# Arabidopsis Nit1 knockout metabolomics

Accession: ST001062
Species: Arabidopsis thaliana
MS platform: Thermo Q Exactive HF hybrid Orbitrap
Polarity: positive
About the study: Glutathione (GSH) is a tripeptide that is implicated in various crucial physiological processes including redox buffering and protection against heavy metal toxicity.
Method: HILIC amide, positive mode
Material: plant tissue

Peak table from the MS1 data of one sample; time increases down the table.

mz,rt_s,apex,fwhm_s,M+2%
383.930,590,5.9e5,6,-
309.975,590,5.1e6,5,-
357.977,590,4.7e6,7,-
335.074,590,4.6e6,2,-
82.014,590,3.9e6,8,-
380.993,590,2.9e6,3,21
171.043,590,2.8e6,9,-
100.024,590,1.6e6,7,-
403.049,590,1.5e6,2,-
141.051,590,1.3e6,3,-
202.192,590,1.2e6,11,-
537.936,590,9.4e5,3,-
539.934,590,9.2e5,3,-
164.067,590,8.4e5,1,-
148.027,590,8.1e5,8,-
304.969,590,7.7e5,6,-
612.888,590,7.5e5,4,-
83.015,590,7.0e5,5,-
610.889,590,6.9e5,5,-
66.254,590,6.6e5,6,-
540.934,590,6.4e5,4,-
240.953,590,5.6e5,3,-
286.959,591,3.1e6,7,-
182.963,591,2.5e6,7,28
68.982,591,2.0e6,7,-
288.956,591,1.3e6,7,-
84.011,591,7.8e5,7,-
341.102,591,7.6e5,7,-
219.985,591,6.8e5,6,-
200.973,591,3.2e6,7,27
314.954,591,2.4e6,6,-
218.984,591,2.3e6,7,-
332.964,591,1.7e6,6,-
86.993,591,1.6e6,9,-
315.955,591,9.3e5,7,-
132.014,591,8.0e5,9,-
333.965,591,7.1e5,7,-
92.043,591,6.4e5,4,-
146.030,592,4.0e6,9,-
71.029,592,1.5e6,7,-
323.091,592,1.3e6,10,-
316.951,592,1.0e6,6,-
92.541,592,9.1e5,4,-
220.981,592,7.6e5,3,-
214.102,592,7.4e5,4,-
77.039,592,6.7e5,21,-
111.006,592,6.6e5,9,-
114.004,592,1.6e6,9,-
102.128,592,9.1e5,27,-
168.565,592,6.5e5,7,-
216.094,592,5.4e5,2,-
95.044,593,2.9e6,3,-
193.063,593,6.0e5,3,-
74.096,593,2.6e6,2,-
214.101,593,7.4e5,5,-
293.700,593,5.4e5,3,-
233.112,594,5.8e5,4,-
151.029,594,1.7e6,7,-
88.076,597,4.7e6,12,-
160.181,597,3.6e6,3,-
217.203,597,6.2e5,2,-
203.223,597,3.1e6,6,-
74.097,597,2.6e6,8,-
118.086,597,2.4e6,5,-
168.026,597,1.0e6,13,-
145.680,598,7.5e5,3,-
146.653,598,6.8e5,2,-
130.142,598,4.3e6,2,-
84.081,598,3.0e6,4,-
328.121,598,8.8e5,3,-
214.140,599,4.5e6,3,17
153.040,599,1.3e6,3,-
148.332,599,6.8e5,3,-
75.092,600,1.0e6,5,-
144.045,600,7.1e5,3,-
326.120,600,8.2e5,2,-
77.039,600,7.3e5,4,-
88.076,601,5.2e6,3,-
118.065,601,2.0e6,29,18
132.048,601,6.9e5,18,-
180.159,602,5.7e5,10,-
214.100,603,6.2e5,7,-
88.076,603,5.1e6,4,-
118.086,605,3.0e6,4,-
84.045,605,1.4e6,21,-
74.097,605,2.9e6,3,-
214.080,606,7.6e5,6,-
259.148,607,6.2e5,6,-
88.076,607,5.1e6,8,-
84.045,607,1.4e6,2,-
116.071,607,7.0e5,2,-
90.526,608,1.5e6,2,-
239.967,608,1.8e6,3,-
257.977,608,1.2e6,6,-
280.993,608,9.4e5,4,-
77.039,608,6.3e5,6,-
307.083,608,5.7e5,2,-
162.160,608,5.6e5,2,-
216.951,608,5.4e5,1,-
147.163,609,5.2e6,3,-
125.991,609,2.0e6,5,-
84.081,609,1.5e6,6,-
140.918,609,9.8e5,1,-
230.118,609,9.3e5,2,-
125.979,609,8.8e5,3,-
326.057,609,8.4e5,2,-
345.031,609,7.3e5,2,-
369.925,609,7.2e5,2,-
515.860,609,4.7e6,5,-
341.437,609,2.7e6,5,-
277.948,609,1.7e6,8,-
459.887,609,1.4e6,5,-
406.416,609,1.3e6,4,-
475.837,609,1.1e6,6,-
168.010,609,9.8e5,9,-
734.749,609,8.4e5,4,-
343.257,609,7.4e5,2,-
492.844,609,4.9e6,6,-
218.911,609,3.3e6,7,-
100.033,609,1.5e6,2,-
216.922,609,9.7e5,6,-
513.357,609,8.5e5,4,-
298.042,609,8.0e5,8,-
92.522,609,7.1e5,3,-
385.396,609,7.1e5,4,-
92.950,609,5.8e5,4,-
318.421,610,5.0e6,5,12
383.400,610,4.4e6,5,-
439.373,610,3.2e6,4,-
236.921,610,1.9e6,7,-
91.028,610,1.6e6,5,-
430.368,610,1.1e6,5,-
569.331,610,1.1e6,5,-
427.865,610,8.0e5,5,-
392.405,610,6.7e5,3,-
102.970,610,4.5e6,3,-
259.937,610,4.0e6,7,-
394.908,610,3.9e6,5,-
320.923,610,2.2e6,5,-
309.415,610,1.8e6,5,-
338.934,610,1.8e6,5,-
389.895,610,1.6e6,5,-
504.352,610,1.5e6,4,-
365.389,610,1.2e6,5,-
327.426,610,1.1e6,4,-
140.918,610,1.1e6,5,-
63.985,610,8.9e5,7,-
495.347,610,8.9e5,3,-
133.976,610,7.8e5,7,-
79.520,610,7.5e5,3,-
208.976,610,5.8e5,5,-
63.986,610,5.8e5,8,-
88.953,611,4.4e6,7,-
604.792,611,3.1e6,5,-
426.929,611,2.8e6,5,-
374.394,611,2.8e6,5,-
339.069,611,1.8e6,9,-
162.007,611,1.6e6,10,-
450.881,611,1.4e6,5,-
61.008,611,1.3e6,3,-
264.950,611,1.1e6,5,-
478.827,611,1.0e6,6,-
176.554,611,1.0e6,4,-
645.818,611,9.2e5,4,-
330.430,611,9.0e5,5,-
300.410,611,8.8e5,4,-
276.458,611,8.7e5,4,-
108.536,611,8.2e5,6,-
396.904,611,7.5e5,2,-
158.928,611,6.1e5,6,-
380.897,611,3.5e6,7,-
215.921,611,2.8e6,7,-
348.869,611,1.5e6,5,-
366.879,611,1.2e6,5,-
216.914,611,1.1e6,7,-
383.901,611,1.0e6,3,-
605.010,611,9.6e5,2,-
397.886,611,7.9e5,3,-
318.922,611,6.2e5,4,-
177.948,611,3.2e6,3,-
448.379,611,3.1e6,5,-
81.521,611,2.9e6,5,-
97.991,611,2.9e6,8,-
236.985,611,2.5e6,3,-
214.913,611,1.5e6,6,-
260.002,611,1.3e6,3,-
257.940,611,1.2e6,7,-
341.912,611,1.2e6,3,-
300.964,611,1.1e6,7,-
102.536,611,1.1e6,3,-
622.802,611,1.0e6,4,-
560.326,611,9.7e5,3,-
267.928,611,9.0e5,3,-
122.547,611,8.9e5,4,-
147.990,611,8.6e5,9,-
405.010,611,8.6e5,2,-
353.420,611,7.3e5,3,-
171.992,611,5.8e5,5,-
439.875,611,5.8e5,4,-
102.970,612,4.7e6,3,-
